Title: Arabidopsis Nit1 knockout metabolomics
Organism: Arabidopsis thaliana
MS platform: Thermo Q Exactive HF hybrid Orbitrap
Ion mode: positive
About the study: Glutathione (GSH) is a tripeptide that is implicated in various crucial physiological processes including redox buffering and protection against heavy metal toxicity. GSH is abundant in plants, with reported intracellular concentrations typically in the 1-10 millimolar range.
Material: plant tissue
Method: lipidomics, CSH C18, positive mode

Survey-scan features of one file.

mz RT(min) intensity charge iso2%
788.6170 5.90 1.5e6 - -
406.7941 5.90 1.2e6 2 -
800.6563 5.90 1.1e6 1 -
887.5674 5.90 1.1e6 1 -
141.0006 5.94 4.2e6 - -
159.0305 5.94 8.4e5 - -
214.1020 5.95 1.2e6 - -
339.2898 5.95 4.8e6 1 -
577.5197 5.95 4.8e6 1 -
770.5707 5.95 4.1e6 1 10
802.6411 5.95 2.7e6 1 -
324.2173 5.95 2.7e6 1 -
629.5667 5.95 2.7e6 1 20
611.5560 5.95 2.2e6 1 22
595.5302 5.95 1.9e6 - -
795.5391 5.95 1.8e6 1 -
664.6032 5.95 1.7e6 1 -
350.2546 5.95 9.3e5 - -
801.6202 5.95 8.5e5 - -
281.1654 5.95 8.1e5 - -
436.3425 5.95 7.8e5 1 -
792.5538 5.95 7.2e5 1 -
194.8879 5.95 6.9e5 - -
748.6139 5.95 6.9e5 - -
503.4102 5.95 6.8e5 - -
847.5516 5.95 6.5e5 - -
646.5934 5.95 6.4e5 1 -
837.5240 5.95 6.3e5 1 37
619.5455 5.95 6.2e5 1 -
242.1209 5.95 6.2e5 - -
193.6491 5.95 5.7e5 - -
909.5382 5.96 1.4e6 - -
840.6136 5.96 8.6e5 1 -
669.5595 5.96 8.5e5 1 -
814.6325 5.96 6.9e5 1 -
911.5406 5.96 5.5e5 - -
865.5276 5.97 6.7e5 - -
420.8097 5.97 6.7e5 2 -
187.0577 5.97 5.6e5 - -
910.5417 5.98 1.1e6 - -
891.5282 5.98 6.5e5 1 32
191.0706 5.98 5.7e5 - -
762.6018 6.00 3.8e6 1 15
812.6941 6.00 2.0e6 1 13
596.5273 6.00 1.2e6 1 16
766.6532 6.00 1.2e6 1 -
723.5213 6.00 8.7e5 1 8
302.1448 6.00 6.1e5 - -
599.4825 6.00 6.0e5 1 99
667.5444 6.00 5.3e5 1 -
938.6788 6.01 5.4e6 1 17
475.4304 6.01 1.0e6 1 -
301.1413 6.02 3.5e6 - -
838.6572 6.02 2.0e6 1 -
796.6102 6.02 1.5e6 1 22
773.5336 6.02 1.0e6 1 8
925.5372 6.02 8.8e5 1 28
151.0755 6.02 8.3e5 - -
413.2666 6.02 8.0e5 - -
752.5559 6.02 6.7e5 1 -
603.4626 6.02 5.8e5 1 -
141.0005 6.03 3.9e6 - -
455.3735 6.03 5.4e5 1 -
903.5642 6.04 2.1e6 1 21
214.0742 6.05 5.3e5 - -
812.5786 6.06 5.6e5 1 -
782.6459 6.06 1.6e6 1 -
366.2642 6.06 1.3e6 - -
810.5986 6.06 1.1e6 1 -
765.6180 6.06 5.5e5 1 -
844.6790 6.07 4.5e6 - -
654.6043 6.07 3.1e6 1 -
767.6342 6.07 3.0e6 1 17
681.6244 6.07 2.0e6 - -
236.1678 6.07 1.9e6 - -
811.6721 6.07 7.7e5 - -
478.3897 6.07 7.5e5 1 -
200.0740 6.09 7.8e5 - -
214.1056 6.09 5.5e5 - -
865.6579 6.09 4.8e6 1 -
845.6816 6.09 1.0e6 - -
852.6483 6.09 8.9e5 1 19
969.6496 6.09 7.7e5 1 -
188.0550 6.09 6.1e5 - -
682.6277 6.09 5.4e5 - -
805.5810 6.10 5.3e6 1 15
800.6248 6.10 3.6e6 1 16
814.6332 6.10 6.7e5 1 -
214.0803 6.11 1.2e6 - -
680.6211 6.12 4.4e6 - -
907.5345 6.12 2.5e6 1 23
891.5282 6.12 5.3e5 - -
856.6070 6.13 5.2e5 - -
995.6685 6.16 2.0e6 - -
982.6508 6.16 1.6e6 1 -
1009.6852 6.16 8.7e5 1 -
893.7053 6.16 7.5e5 - -
893.0584 6.19 5.4e5 - -
223.6323 6.19 4.8e6 2 -
223.3888 6.19 4.0e6 2 -
